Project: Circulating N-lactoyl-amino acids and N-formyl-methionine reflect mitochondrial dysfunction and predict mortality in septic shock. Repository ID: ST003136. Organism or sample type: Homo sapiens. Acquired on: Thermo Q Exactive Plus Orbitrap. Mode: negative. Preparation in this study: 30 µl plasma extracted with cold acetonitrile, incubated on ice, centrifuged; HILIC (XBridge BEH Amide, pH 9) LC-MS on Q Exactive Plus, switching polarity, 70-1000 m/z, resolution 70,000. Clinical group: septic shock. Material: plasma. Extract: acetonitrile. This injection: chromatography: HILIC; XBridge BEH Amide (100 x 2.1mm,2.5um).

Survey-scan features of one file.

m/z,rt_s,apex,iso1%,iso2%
139.976,922,4.9e4,-,-
313.079,922,4.4e4,-,-
86.025,923,1.9e5,-,-
101.981,923,4.9e4,-,-
119.947,923,3.9e4,-,-
79.030,923,3.7e4,-,-
242.985,923,3.4e4,-,-
97.041,924,6.0e5,-,-
76.970,924,3.4e5,-,-
143.108,924,1.8e5,8,-
353.161,924,1.7e5,20,-
87.045,924,1.6e5,-,-
294.056,924,1.3e5,15,-
95.981,924,1.3e5,-,-
134.973,924,1.0e5,-,-
191.108,924,9.4e4,-,-
281.249,924,7.0e4,-,-
204.913,924,5.6e4,-,-
74.962,924,5.3e4,-,-
92.928,924,4.6e4,-,-
